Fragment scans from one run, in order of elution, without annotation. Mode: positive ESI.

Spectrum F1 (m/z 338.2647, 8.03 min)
mz=336.2497 i=56
mz=335.1942 i=36
mz=307.1995 i=80
mz=279.1316 i=42
mz=240.2297 i=100
mz=221.1236 i=43
mz=198.1224 i=54
mz=177.1217 i=31
mz=165.0607 i=39
mz=163.1440 i=38

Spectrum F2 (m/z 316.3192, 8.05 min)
mz=316.3195 i=100
mz=300.3153 i=1
mz=299.3118 i=6
mz=298.3084 i=29
mz=273.2957 i=1
mz=272.2927 i=5
mz=255.2295 i=2
mz=254.2819 i=2
mz=219.1703 i=1
mz=135.1113 i=1

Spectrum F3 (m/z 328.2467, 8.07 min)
mz=277.2131 i=64
mz=195.1349 i=53
mz=181.1179 i=81
mz=179.1382 i=100
mz=165.1218 i=83
mz=163.1068 i=54
mz=151.1067 i=62
mz=149.0914 i=53
mz=135.1116 i=69
mz=133.0949 i=59

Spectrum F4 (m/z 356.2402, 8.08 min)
mz=298.3079 i=100
mz=275.1994 i=34
mz=247.2021 i=17
mz=179.1384 i=20
mz=177.1231 i=20
mz=172.1280 i=17
mz=169.1182 i=21
mz=165.1239 i=19
mz=155.1013 i=25
mz=139.0725 i=19

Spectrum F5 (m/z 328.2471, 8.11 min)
mz=284.2929 i=31
mz=277.2144 i=16
mz=259.2026 i=12
mz=247.2029 i=15
mz=195.1337 i=41
mz=193.1539 i=14
mz=179.1383 i=100
mz=151.1069 i=13
mz=135.0752 i=15
mz=133.0955 i=12

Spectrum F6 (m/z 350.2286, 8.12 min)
mz=350.2333 i=37
mz=235.1105 i=37
mz=234.1058 i=100
mz=206.1093 i=41
mz=200.8634 i=48
mz=194.1115 i=57
mz=190.8684 i=46
mz=172.8575 i=62
mz=165.1237 i=45
mz=155.1008 i=63

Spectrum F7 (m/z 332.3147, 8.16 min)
mz=332.3148 i=15
mz=314.3028 i=5
mz=307.2000 i=3
mz=286.3002 i=2
mz=285.2959 i=18
mz=284.2925 i=100
mz=270.2745 i=2
mz=269.2442 i=2
mz=179.1380 i=2
mz=165.0609 i=2

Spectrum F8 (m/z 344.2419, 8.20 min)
mz=282.2768 i=30
mz=256.2329 i=12
mz=255.2291 i=100
mz=240.2290 i=39
mz=204.9325 i=13
mz=172.8565 i=15
mz=172.1286 i=16
mz=163.1425 i=12
mz=155.1017 i=29
mz=149.0914 i=11

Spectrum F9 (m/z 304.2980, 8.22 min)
mz=304.2981 i=20
mz=220.1267 i=1
mz=214.2406 i=2
mz=213.2368 i=16
mz=212.2334 i=100
mz=204.9332 i=1
mz=194.9366 i=1
mz=172.8566 i=2

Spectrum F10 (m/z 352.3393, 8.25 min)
mz=352.3379 i=39
mz=350.2284 i=23
mz=330.3252 i=26
mz=329.3221 i=96
mz=312.3149 i=23
mz=311.3117 i=100
mz=310.2363 i=26
mz=293.2091 i=62
mz=292.2253 i=62
mz=275.1985 i=32

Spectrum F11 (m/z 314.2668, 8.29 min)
mz=296.2929 i=100
mz=255.2294 i=98
mz=219.1707 i=63
mz=165.1223 i=49
mz=159.0158 i=85
mz=149.0914 i=37
mz=147.1113 i=53
mz=135.1118 i=55
mz=133.0957 i=41
mz=121.0956 i=39

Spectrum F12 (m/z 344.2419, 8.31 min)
mz=255.2295 i=28
mz=241.2325 i=34
mz=240.2289 i=100
mz=173.8664 i=25
mz=172.1297 i=31
mz=158.1107 i=23
mz=155.1005 i=40
mz=154.1168 i=32
mz=152.1009 i=38
mz=141.0858 i=39

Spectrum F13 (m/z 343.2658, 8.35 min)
mz=240.2285 i=100
mz=172.1284 i=41
mz=170.1120 i=34
mz=155.1017 i=66
mz=154.1542 i=62
mz=152.1004 i=27
mz=149.0897 i=25
mz=135.1130 i=27
mz=133.0962 i=27
mz=121.0954 i=30

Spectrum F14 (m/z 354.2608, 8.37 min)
mz=296.2933 i=75
mz=293.2086 i=100
mz=275.1973 i=81
mz=257.1888 i=70
mz=247.2025 i=60
mz=194.1104 i=97
mz=177.1228 i=93
mz=169.1180 i=96
mz=155.1024 i=68
mz=135.1117 i=63

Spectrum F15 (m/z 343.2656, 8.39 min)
mz=297.2963 i=41
mz=296.2927 i=100
mz=245.2226 i=20
mz=240.2289 i=58
mz=181.1653 i=21
mz=172.8579 i=19
mz=156.0971 i=38
mz=155.1015 i=41
mz=154.1533 i=38
mz=139.0698 i=43

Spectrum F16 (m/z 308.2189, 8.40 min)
mz=275.1987 i=30
mz=247.2031 i=100
mz=212.2335 i=20
mz=181.1183 i=47
mz=179.1386 i=22
mz=165.1224 i=54
mz=163.1071 i=46
mz=159.0153 i=41
mz=133.0955 i=21
mz=131.0796 i=18

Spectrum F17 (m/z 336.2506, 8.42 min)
mz=336.2497 i=100
mz=334.2338 i=49
mz=333.2223 i=34
mz=332.2181 i=39
mz=280.2617 i=9
mz=279.2298 i=9
mz=277.2151 i=11
mz=263.2346 i=10
mz=156.1048 i=10
mz=155.1016 i=26

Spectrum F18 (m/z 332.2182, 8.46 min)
mz=284.2938 i=71
mz=249.8304 i=69
mz=195.1340 i=65
mz=179.1387 i=83
mz=169.1184 i=64
mz=159.0155 i=100
mz=155.1018 i=74
mz=154.9967 i=73
mz=135.1107 i=82
mz=121.0969 i=65

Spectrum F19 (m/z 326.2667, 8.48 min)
mz=249.2191 i=51
mz=179.1399 i=80
mz=165.1233 i=63
mz=163.1423 i=59
mz=161.1266 i=43
mz=151.1068 i=44
mz=137.0908 i=67
mz=135.1118 i=77
mz=133.0956 i=81
mz=121.0965 i=100

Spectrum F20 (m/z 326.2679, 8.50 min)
mz=280.1415 i=60
mz=179.1378 i=70
mz=167.0557 i=100
mz=165.0859 i=43
mz=163.1062 i=42
mz=147.1115 i=59
mz=139.0703 i=58
mz=137.0908 i=47
mz=135.1108 i=47
mz=133.0962 i=55

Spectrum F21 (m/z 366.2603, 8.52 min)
mz=366.2612 i=100
mz=364.2442 i=10
mz=334.2326 i=3
mz=320.2553 i=21
mz=318.2382 i=9
mz=278.2459 i=5
mz=268.2609 i=7
mz=227.1246 i=7
mz=206.1105 i=4
mz=194.1106 i=6

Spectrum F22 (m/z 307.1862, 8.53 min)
mz=275.1985 i=11
mz=248.2060 i=18
mz=247.2031 i=100
mz=212.2337 i=11
mz=181.1181 i=7
mz=179.1382 i=14
mz=179.1027 i=6
mz=163.1069 i=11
mz=149.0912 i=16
mz=145.0962 i=9

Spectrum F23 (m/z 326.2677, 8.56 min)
mz=282.2777 i=54
mz=247.2033 i=42
mz=179.1389 i=66
mz=175.1437 i=64
mz=161.1270 i=69
mz=151.1077 i=48
mz=149.0909 i=61
mz=135.1118 i=51
mz=133.0950 i=100
mz=121.0953 i=60

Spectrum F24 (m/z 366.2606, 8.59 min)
mz=366.2617 i=12
mz=324.3246 i=20
mz=322.3083 i=16
mz=321.2573 i=29
mz=320.2545 i=100
mz=318.2382 i=15
mz=276.1382 i=16
mz=268.2605 i=27
mz=250.0841 i=15
mz=194.1105 i=47

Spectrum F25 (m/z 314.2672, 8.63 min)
mz=255.2286 i=60
mz=248.2059 i=88
mz=247.2025 i=100
mz=219.1703 i=61
mz=183.1333 i=77
mz=179.1392 i=47
mz=159.0159 i=44
mz=149.0905 i=34
mz=147.1109 i=40
mz=121.0953 i=51

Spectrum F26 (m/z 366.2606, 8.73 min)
mz=366.2613 i=10
mz=325.3289 i=4
mz=324.3248 i=11
mz=321.2588 i=16
mz=320.2545 i=100
mz=268.2597 i=8
mz=196.9693 i=4
mz=194.1113 i=8
mz=180.9748 i=5
mz=169.0134 i=4

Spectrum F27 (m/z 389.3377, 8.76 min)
mz=387.2722 i=27
mz=283.2604 i=100
mz=280.2616 i=28
mz=263.2343 i=82
mz=245.2228 i=87
mz=189.1586 i=32
mz=179.1383 i=30
mz=156.1336 i=24
mz=155.1014 i=25
mz=149.0179 i=70

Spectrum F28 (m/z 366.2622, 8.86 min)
mz=366.2608 i=11
mz=324.3249 i=21
mz=321.2591 i=17
mz=320.2541 i=100
mz=310.3074 i=10
mz=283.2605 i=20
mz=196.9704 i=20
mz=182.9561 i=14
mz=180.9756 i=20
mz=178.9598 i=25

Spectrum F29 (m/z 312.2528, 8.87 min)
mz=255.2298 i=19
mz=248.2054 i=15
mz=247.2026 i=100
mz=179.1385 i=20
mz=169.1173 i=24
mz=165.1228 i=11
mz=155.1013 i=10
mz=153.1222 i=10
mz=147.1109 i=11
mz=133.0959 i=25

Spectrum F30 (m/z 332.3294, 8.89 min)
mz=332.3296 i=28
mz=277.8370 i=6
mz=249.2183 i=5
mz=241.2693 i=16
mz=240.2655 i=100
mz=169.1171 i=5
mz=161.1284 i=5
mz=151.1065 i=6
mz=149.0912 i=7
mz=142.1159 i=5

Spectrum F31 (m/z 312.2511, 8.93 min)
mz=255.2276 i=31
mz=248.2072 i=22
mz=247.2032 i=100
mz=193.1548 i=23
mz=179.1395 i=18
mz=165.1222 i=22
mz=161.1277 i=21
mz=155.1008 i=26
mz=149.0911 i=19
mz=133.0946 i=18

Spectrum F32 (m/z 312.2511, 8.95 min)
mz=255.2283 i=20
mz=248.2063 i=29
mz=247.2024 i=100
mz=195.1339 i=15
mz=193.1546 i=27
mz=179.1391 i=19
mz=155.1016 i=19
mz=151.1067 i=15
mz=149.0905 i=20
mz=145.0956 i=15

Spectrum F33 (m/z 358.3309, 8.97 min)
mz=324.3268 i=25
mz=298.2792 i=19
mz=297.2764 i=100
mz=247.2024 i=28
mz=170.1123 i=18
mz=163.1066 i=21
mz=155.1008 i=28
mz=149.1270 i=21
mz=145.0957 i=22
mz=121.0966 i=37

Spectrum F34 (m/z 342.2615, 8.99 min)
mz=340.3561 i=23
mz=283.2610 i=100
mz=240.2291 i=31
mz=161.1277 i=35
mz=155.1011 i=25
mz=149.1272 i=27
mz=147.1110 i=47
mz=137.0905 i=21
mz=135.1118 i=40
mz=133.0956 i=23

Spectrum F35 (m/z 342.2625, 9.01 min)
mz=283.2617 i=99
mz=261.2197 i=47
mz=243.2076 i=47
mz=240.2296 i=52
mz=177.1596 i=44
mz=173.1281 i=53
mz=161.1278 i=47
mz=149.1273 i=44
mz=135.1115 i=100
mz=121.0960 i=51

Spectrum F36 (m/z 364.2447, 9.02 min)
mz=364.2443 i=79
mz=324.3248 i=18
mz=321.2582 i=13
mz=320.2539 i=37
mz=319.2424 i=27
mz=318.2388 i=100
mz=283.2606 i=12
mz=196.9702 i=13
mz=194.1102 i=14
mz=155.1010 i=11

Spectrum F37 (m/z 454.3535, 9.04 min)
mz=452.4827 i=100
mz=280.2595 i=44
mz=263.2341 i=62
mz=245.2240 i=42
mz=226.0605 i=42
mz=210.0517 i=35
mz=172.1277 i=43
mz=156.0975 i=35
mz=155.1019 i=69
mz=154.1172 i=34

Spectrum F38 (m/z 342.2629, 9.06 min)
mz=283.2617 i=100
mz=261.2179 i=78
mz=243.2076 i=73
mz=240.2289 i=86
mz=155.1017 i=66
mz=153.1220 i=56
mz=135.1109 i=75
mz=133.0959 i=56
mz=121.0963 i=83
mz=119.0799 i=56

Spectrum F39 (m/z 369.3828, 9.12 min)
mz=369.3830 i=4
mz=326.3364 i=3
mz=325.3282 i=25
mz=324.3248 i=100
mz=320.2540 i=2
mz=284.2638 i=3
mz=283.2612 i=12
mz=268.2623 i=2
mz=263.2341 i=1

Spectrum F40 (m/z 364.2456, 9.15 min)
mz=364.2459 i=14
mz=324.3246 i=100
mz=321.2591 i=4
mz=320.2542 i=20
mz=318.2389 i=17
mz=280.1499 i=5
mz=253.9942 i=4
mz=221.0452 i=4
mz=194.1112 i=4
mz=170.1137 i=6

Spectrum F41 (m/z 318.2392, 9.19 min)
mz=318.2402 i=49
mz=298.2699 i=18
mz=255.2285 i=100
mz=219.1706 i=39
mz=190.9294 i=22
mz=183.9959 i=20
mz=169.0147 i=22
mz=159.1107 i=25
mz=135.9221 i=20
mz=135.1114 i=24

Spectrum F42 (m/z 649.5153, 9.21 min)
mz=352.2441 i=7
mz=350.2287 i=8
mz=337.2523 i=23
mz=336.2497 i=100
mz=334.2332 i=18
mz=319.2437 i=12
mz=318.2386 i=46
mz=221.1305 i=8
mz=220.1270 i=90
mz=151.0915 i=9

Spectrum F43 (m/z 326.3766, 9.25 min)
mz=326.3767 i=100
mz=215.8846 i=1
mz=215.0215 i=1
mz=187.2205 i=3
mz=186.2172 i=23
mz=184.2018 i=2
mz=179.1380 i=1
mz=161.1268 i=1
mz=147.1118 i=1
mz=133.0967 i=1

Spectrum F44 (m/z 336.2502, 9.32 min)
mz=296.2772 i=4
mz=295.2734 i=14
mz=278.2451 i=9
mz=277.2625 i=6
mz=261.2207 i=4
mz=234.1421 i=5
mz=221.1298 i=6
mz=220.1270 i=28
mz=207.1148 i=14
mz=206.1112 i=100

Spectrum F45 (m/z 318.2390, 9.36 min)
mz=318.2398 i=100
mz=298.2723 i=33
mz=270.2409 i=21
mz=256.2310 i=21
mz=255.2293 i=92
mz=219.1717 i=31
mz=208.9403 i=18
mz=169.0131 i=22
mz=155.1012 i=20
mz=116.0649 i=82

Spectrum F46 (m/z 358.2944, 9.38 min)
mz=283.2613 i=100
mz=177.1225 i=18
mz=175.1432 i=26
mz=163.1068 i=21
mz=155.1012 i=24
mz=145.0957 i=22
mz=137.0902 i=19
mz=135.1105 i=23
mz=133.0947 i=19
mz=121.0985 i=22

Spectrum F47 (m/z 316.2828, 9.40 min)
mz=299.2756 i=7
mz=298.2719 i=37
mz=256.2329 i=24
mz=255.2291 i=100
mz=254.2442 i=5
mz=219.1710 i=5
mz=155.1022 i=3
mz=154.9982 i=3
mz=135.1118 i=3
mz=116.0651 i=4

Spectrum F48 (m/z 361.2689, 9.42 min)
mz=358.3447 i=72
mz=320.2537 i=69
mz=318.2405 i=49
mz=283.2616 i=100
mz=261.2179 i=48
mz=177.1231 i=33
mz=161.1281 i=31
mz=153.1218 i=34
mz=149.1265 i=34
mz=135.1117 i=42

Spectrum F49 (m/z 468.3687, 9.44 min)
mz=282.2771 i=100
mz=280.2612 i=25
mz=279.2280 i=22
mz=265.2487 i=23
mz=263.2337 i=32
mz=245.2222 i=25
mz=171.1445 i=22
mz=170.1128 i=52
mz=169.9984 i=21
mz=155.1023 i=29

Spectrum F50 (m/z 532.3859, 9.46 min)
mz=403.2307 i=21
mz=318.2395 i=25
mz=278.2173 i=21
mz=277.2143 i=100
mz=270.2397 i=23
mz=233.1862 i=52
mz=209.1131 i=25
mz=177.1079 i=16
mz=165.0858 i=21
mz=133.0807 i=25

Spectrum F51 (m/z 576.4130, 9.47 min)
mz=388.1549 i=29
mz=319.2400 i=31
mz=318.2389 i=100
mz=298.2717 i=68
mz=296.2557 i=37
mz=279.2314 i=32
mz=279.0917 i=45
mz=277.2135 i=80
mz=262.0266 i=34
mz=220.1255 i=25

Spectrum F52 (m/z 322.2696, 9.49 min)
mz=263.2342 i=32
mz=245.2225 i=33
mz=230.8615 i=66
mz=215.8857 i=51
mz=186.2177 i=100
mz=179.1396 i=31
mz=161.1271 i=45
mz=155.1012 i=36
mz=147.1117 i=43
mz=133.0957 i=52

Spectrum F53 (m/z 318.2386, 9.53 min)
mz=318.2379 i=67
mz=298.2705 i=20
mz=256.2317 i=18
mz=255.2285 i=100
mz=219.1706 i=24
mz=201.1104 i=17
mz=190.9277 i=24
mz=172.1286 i=23
mz=155.9888 i=18
mz=135.1108 i=22

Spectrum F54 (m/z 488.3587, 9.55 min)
mz=351.1842 i=12
mz=349.1683 i=10
mz=319.2418 i=16
mz=318.2385 i=100
mz=280.2612 i=9
mz=277.2137 i=8
mz=263.2328 i=6
mz=245.2225 i=7
mz=194.1100 i=6
mz=170.1134 i=5

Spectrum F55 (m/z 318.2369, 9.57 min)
mz=318.2377 i=27
mz=298.2716 i=29
mz=255.2289 i=100
mz=254.1530 i=22
mz=219.1694 i=28
mz=198.0882 i=27
mz=186.0867 i=40
mz=175.1441 i=18
mz=133.0945 i=17
mz=121.0962 i=21

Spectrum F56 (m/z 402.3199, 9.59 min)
mz=400.3801 i=2
mz=313.2983 i=4
mz=312.2966 i=25
mz=311.2924 i=100
mz=296.2906 i=2
mz=284.2648 i=9
mz=283.2610 i=43
mz=164.0870 i=4
mz=146.0761 i=5
mz=118.0815 i=2

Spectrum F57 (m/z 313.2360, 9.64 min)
mz=295.2244 i=40
mz=294.2118 i=20
mz=293.2449 i=22
mz=293.2094 i=100
mz=279.2299 i=74
mz=278.2173 i=20
mz=277.2140 i=81
mz=275.1988 i=60
mz=261.2186 i=34
mz=247.2028 i=52

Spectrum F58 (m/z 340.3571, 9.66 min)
mz=340.3562 i=100
mz=283.2612 i=5
mz=261.2212 i=6
mz=245.2231 i=5
mz=243.2065 i=5
mz=240.2292 i=13
mz=169.1178 i=8
mz=155.1021 i=10
mz=147.1118 i=4
mz=121.0970 i=8

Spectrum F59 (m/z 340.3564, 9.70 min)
mz=340.3564 i=100
mz=283.2624 i=7
mz=261.2180 i=6
mz=240.2294 i=16
mz=167.1383 i=5
mz=147.1116 i=5
mz=141.1217 i=4
mz=137.0910 i=4
mz=135.1111 i=6
mz=121.0972 i=5

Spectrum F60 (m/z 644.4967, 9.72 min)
mz=350.2288 i=14
mz=336.2491 i=18
mz=334.2337 i=10
mz=332.2178 i=9
mz=320.2545 i=17
mz=319.2425 i=16
mz=318.2389 i=100
mz=302.2438 i=13
mz=220.1268 i=8
mz=133.0804 i=11

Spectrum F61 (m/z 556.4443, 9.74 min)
mz=371.2271 i=63
mz=369.2284 i=33
mz=318.2400 i=34
mz=311.2925 i=63
mz=270.2386 i=26
mz=263.2342 i=29
mz=225.1090 i=39
mz=201.1088 i=30
mz=177.1082 i=67
mz=133.0804 i=100

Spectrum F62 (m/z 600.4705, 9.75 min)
mz=415.2529 i=17
mz=319.2419 i=10
mz=318.2390 i=63
mz=312.2944 i=19
mz=311.2927 i=100
mz=290.2077 i=12
mz=288.2519 i=14
mz=215.1237 i=66
mz=177.1075 i=41
mz=133.0800 i=33

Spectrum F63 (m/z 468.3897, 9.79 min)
mz=368.3517 i=68
mz=311.2929 i=23
mz=283.1727 i=60
mz=280.2614 i=25
mz=279.2291 i=22
mz=263.2344 i=38
mz=172.1278 i=30
mz=170.1125 i=100
mz=155.1013 i=48
mz=133.0803 i=74

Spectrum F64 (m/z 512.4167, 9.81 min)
mz=509.5499 i=89
mz=508.5461 i=100
mz=327.1997 i=55
mz=263.2353 i=26
mz=245.2228 i=33
mz=238.1020 i=31
mz=215.9740 i=27
mz=177.1077 i=80
mz=155.1016 i=26
mz=133.0800 i=73

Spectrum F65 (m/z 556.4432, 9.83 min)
mz=383.2036 i=71
mz=340.3193 i=57
mz=320.2513 i=61
mz=318.2394 i=100
mz=311.2926 i=64
mz=283.2607 i=75
mz=277.2153 i=58
mz=227.1960 i=62
mz=201.1085 i=68
mz=194.1102 i=56

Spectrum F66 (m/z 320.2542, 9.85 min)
mz=318.2403 i=58
mz=301.1439 i=22
mz=256.2322 i=32
mz=255.2287 i=52
mz=244.0433 i=24
mz=219.1702 i=100
mz=190.9285 i=22
mz=172.1271 i=27
mz=161.1273 i=34
mz=157.9823 i=21

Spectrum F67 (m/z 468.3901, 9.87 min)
mz=296.2552 i=21
mz=283.1741 i=19
mz=280.2615 i=24
mz=279.2303 i=25
mz=263.2335 i=26
mz=245.2235 i=21
mz=172.1280 i=30
mz=170.1125 i=100
mz=155.1012 i=57
mz=154.1175 i=18

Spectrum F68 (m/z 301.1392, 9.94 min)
mz=247.0386 i=53
mz=245.0587 i=41
mz=212.2349 i=70
mz=200.8644 i=68
mz=189.8592 i=45
mz=174.8516 i=36
mz=172.8578 i=100
mz=165.9733 i=69
mz=153.1214 i=50
mz=135.1104 i=65

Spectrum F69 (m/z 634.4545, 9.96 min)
mz=336.2506 i=15
mz=320.2532 i=13
mz=319.2427 i=20
mz=318.2387 i=100
mz=292.2325 i=13
mz=291.2297 i=72
mz=247.2029 i=42
mz=177.1073 i=22
mz=165.0860 i=11
mz=133.0802 i=17

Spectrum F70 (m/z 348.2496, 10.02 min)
mz=309.0765 i=16
mz=302.2421 i=27
mz=291.0649 i=99
mz=265.0867 i=23
mz=247.0745 i=100
mz=245.0587 i=25
mz=229.0276 i=17
mz=227.1976 i=28
mz=172.8564 i=28
mz=137.1013 i=22

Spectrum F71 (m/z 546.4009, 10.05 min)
mz=403.2321 i=15
mz=302.2437 i=10
mz=292.2325 i=22
mz=291.2298 i=100
mz=248.2064 i=13
mz=247.2026 i=75
mz=209.1131 i=15
mz=177.1080 i=14
mz=165.0859 i=23
mz=133.0801 i=23

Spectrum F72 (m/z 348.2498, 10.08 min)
mz=309.0765 i=57
mz=302.2440 i=77
mz=291.0657 i=100
mz=247.0752 i=96
mz=236.1221 i=44
mz=227.1978 i=30
mz=219.1698 i=36
mz=172.8569 i=38
mz=163.1423 i=37
mz=154.9978 i=41

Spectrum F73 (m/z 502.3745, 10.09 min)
mz=359.2054 i=8
mz=291.2301 i=35
mz=269.3006 i=9
mz=268.2976 i=100
mz=266.2820 i=47
mz=256.2608 i=9
mz=247.2025 i=27
mz=239.2336 i=9
mz=165.0858 i=16
mz=133.0803 i=9

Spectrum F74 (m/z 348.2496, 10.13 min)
mz=302.2417 i=100
mz=291.0668 i=42
mz=284.2639 i=50
mz=283.2596 i=36
mz=262.1378 i=29
mz=247.0742 i=80
mz=172.8566 i=30
mz=155.1021 i=32
mz=137.1026 i=64
mz=121.0964 i=33

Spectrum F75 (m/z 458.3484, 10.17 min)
mz=315.1783 i=21
mz=291.2301 i=52
mz=291.1127 i=22
mz=247.2033 i=81
mz=228.2281 i=100
mz=226.0478 i=24
mz=165.0861 i=60
mz=147.0755 i=24
mz=133.0804 i=22
mz=121.0590 i=50

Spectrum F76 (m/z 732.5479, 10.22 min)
mz=633.4579 i=45
mz=422.3236 i=100
mz=386.3252 i=62
mz=336.1807 i=58
mz=318.2395 i=77
mz=302.2409 i=56
mz=262.0269 i=75
mz=194.1112 i=48
mz=177.1083 i=76
mz=133.0795 i=73

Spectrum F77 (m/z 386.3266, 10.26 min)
mz=383.4063 i=16
mz=382.4053 i=12
mz=327.0758 i=40
mz=324.3258 i=24
mz=312.2951 i=22
mz=311.2931 i=100
mz=297.3328 i=10
mz=296.3295 i=18
mz=256.2607 i=9
mz=120.0602 i=18

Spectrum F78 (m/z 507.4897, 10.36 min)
mz=504.5142 i=6
mz=269.3010 i=12
mz=268.2976 i=72
mz=266.2817 i=17
mz=256.2599 i=10
mz=255.2485 i=17
mz=254.2451 i=100
mz=238.2215 i=6
mz=237.2181 i=27
mz=219.2069 i=36

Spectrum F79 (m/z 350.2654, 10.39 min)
mz=236.1222 i=18
mz=210.1041 i=18
mz=195.1127 i=20
mz=194.1106 i=100
mz=172.1280 i=38
mz=165.1070 i=17
mz=155.1019 i=78
mz=151.0904 i=20
mz=137.1021 i=32
mz=135.0748 i=19

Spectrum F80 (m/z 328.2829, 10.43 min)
mz=326.3770 i=41
mz=282.2773 i=97
mz=265.2501 i=64
mz=247.2391 i=77
mz=240.2656 i=94
mz=163.1433 i=65
mz=149.1272 i=78
mz=135.1116 i=100
mz=125.0905 i=39
mz=121.0962 i=57

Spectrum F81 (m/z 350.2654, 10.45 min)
mz=304.2597 i=81
mz=299.7823 i=43
mz=248.1219 i=68
mz=247.0753 i=52
mz=236.1215 i=50
mz=227.1965 i=54
mz=194.1106 i=100
mz=155.9897 i=42
mz=155.1019 i=70
mz=137.1016 i=46

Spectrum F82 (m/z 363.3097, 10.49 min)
mz=321.2608 i=15
mz=320.2537 i=100
mz=318.2394 i=46
mz=316.2218 i=19
mz=280.1516 i=20
mz=256.2603 i=15
mz=255.2308 i=14
mz=210.1050 i=16
mz=194.1102 i=36
mz=137.0916 i=14

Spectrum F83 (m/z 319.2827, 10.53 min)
mz=298.2711 i=19
mz=255.2298 i=100
mz=219.1701 i=46
mz=183.9977 i=16
mz=155.9911 i=18
mz=153.1217 i=18
mz=135.9208 i=29
mz=135.1111 i=18
mz=133.0962 i=16
mz=116.0644 i=17

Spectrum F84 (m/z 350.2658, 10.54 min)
mz=347.1510 i=57
mz=307.3079 i=45
mz=304.2605 i=87
mz=250.1368 i=48
mz=236.1217 i=90
mz=227.1963 i=47
mz=222.1072 i=47
mz=194.1114 i=69
mz=155.1008 i=87
mz=137.1021 i=100

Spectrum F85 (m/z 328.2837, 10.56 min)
mz=326.3766 i=100
mz=282.2762 i=64
mz=265.2504 i=63
mz=240.2642 i=76
mz=217.8807 i=64
mz=215.8855 i=69
mz=149.1270 i=75
mz=147.1116 i=53
mz=135.1117 i=97
mz=119.0802 i=52

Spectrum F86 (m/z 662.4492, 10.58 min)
mz=551.3300 i=25
mz=366.2607 i=28
mz=350.2657 i=25
mz=318.2387 i=54
mz=291.2299 i=100
mz=247.2025 i=59
mz=220.1264 i=25
mz=205.1027 i=25
mz=177.1074 i=35
mz=133.0804 i=43

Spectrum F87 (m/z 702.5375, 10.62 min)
mz=503.3087 i=28
mz=318.2379 i=35
mz=291.2292 i=77
mz=265.1622 i=20
mz=247.2022 i=40
mz=221.1355 i=30
mz=205.1029 i=29
mz=194.1106 i=20
mz=177.1075 i=89
mz=133.0804 i=100

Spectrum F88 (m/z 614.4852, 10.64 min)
mz=415.2550 i=27
mz=319.2415 i=17
mz=318.2391 i=100
mz=291.2296 i=72
mz=247.2028 i=44
mz=221.1345 i=16
mz=205.1030 i=11
mz=177.1075 i=73
mz=165.0864 i=15
mz=133.0805 i=69

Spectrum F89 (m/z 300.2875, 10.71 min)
mz=283.2625 i=39
mz=282.2773 i=92
mz=256.2611 i=44
mz=212.2329 i=59
mz=189.8617 i=29
mz=183.1324 i=40
mz=169.1174 i=100
mz=149.0906 i=35
mz=135.1113 i=44
mz=133.0955 i=47

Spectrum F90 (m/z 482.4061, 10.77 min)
mz=480.5144 i=91
mz=284.1762 i=13
mz=283.1727 i=82
mz=281.0490 i=19
mz=247.2023 i=11
mz=239.1454 i=31
mz=223.0600 i=22
mz=195.1182 i=21
mz=177.1076 i=64
mz=133.0803 i=100

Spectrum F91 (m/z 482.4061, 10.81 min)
mz=480.5143 i=100
mz=315.1781 i=16
mz=291.2293 i=16
mz=283.2610 i=29
mz=283.1728 i=60
mz=247.2029 i=17
mz=239.1456 i=19
mz=177.1075 i=50
mz=165.0860 i=15
mz=133.0803 i=60

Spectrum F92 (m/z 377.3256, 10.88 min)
mz=374.3777 i=21
mz=374.3011 i=34
mz=340.3552 i=25
mz=332.2187 i=100
mz=284.2650 i=35
mz=195.1181 i=61
mz=190.1542 i=32
mz=190.0820 i=70
mz=137.1022 i=44
mz=133.0800 i=29

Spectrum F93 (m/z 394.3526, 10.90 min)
mz=379.3141 i=12
mz=222.0542 i=11
mz=195.1187 i=100
mz=194.1109 i=11
mz=177.1081 i=30
mz=158.1487 i=62
mz=151.0914 i=17
mz=149.0184 i=14
mz=134.0837 i=11
mz=133.0808 i=63

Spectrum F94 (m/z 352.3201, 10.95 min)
mz=349.1823 i=68
mz=293.2094 i=41
mz=204.0835 i=100
mz=194.1107 i=94
mz=172.1102 i=64
mz=159.1113 i=41
mz=153.1224 i=51
mz=151.0902 i=51
mz=137.1014 i=57
mz=135.1107 i=45

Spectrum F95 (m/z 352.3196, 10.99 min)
mz=350.2301 i=42
mz=349.1826 i=57
mz=248.1229 i=45
mz=236.1206 i=75
mz=195.1704 i=45
mz=194.1113 i=100
mz=167.1392 i=54
mz=137.1007 i=80
mz=133.0963 i=41
mz=121.0966 i=61

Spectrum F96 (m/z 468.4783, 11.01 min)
mz=468.4781 i=30
mz=272.2930 i=23
mz=270.2474 i=12
mz=269.2452 i=54
mz=255.2849 i=10
mz=254.2814 i=64
mz=244.2602 i=34
mz=241.2133 i=33
mz=227.2523 i=14
mz=226.2494 i=100

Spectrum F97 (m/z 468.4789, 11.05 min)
mz=468.4788 i=27
mz=466.3513 i=49
mz=272.2928 i=21
mz=269.2453 i=50
mz=254.2820 i=55
mz=244.2605 i=32
mz=241.2132 i=32
mz=227.2526 i=21
mz=226.2496 i=100
mz=170.1125 i=20

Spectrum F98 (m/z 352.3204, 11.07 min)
mz=350.2273 i=50
mz=293.2101 i=46
mz=272.8764 i=39
mz=254.8649 i=52
mz=248.1227 i=64
mz=247.2016 i=40
mz=236.1221 i=100
mz=222.1051 i=39
mz=194.1109 i=94
mz=137.1009 i=40

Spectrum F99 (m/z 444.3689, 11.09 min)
mz=444.3671 i=2
mz=318.2390 i=3
mz=313.3003 i=2
mz=312.2957 i=24
mz=311.2928 i=100
mz=279.2291 i=2
mz=178.1032 i=7
mz=161.0953 i=4
mz=160.0921 i=39
mz=118.0802 i=3

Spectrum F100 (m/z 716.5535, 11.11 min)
mz=504.3089 i=14
mz=503.3085 i=33
mz=424.4545 i=12
mz=366.2617 i=16
mz=318.2389 i=25
mz=265.1609 i=16
mz=221.1346 i=21
mz=194.1104 i=12
mz=177.1078 i=100
mz=133.0805 i=100

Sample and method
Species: Aspergillus oryzae
Acquired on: impact II
This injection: strain: RIB40; medium: YPD
Project: Aspergillus oryzae RIB40 in different media
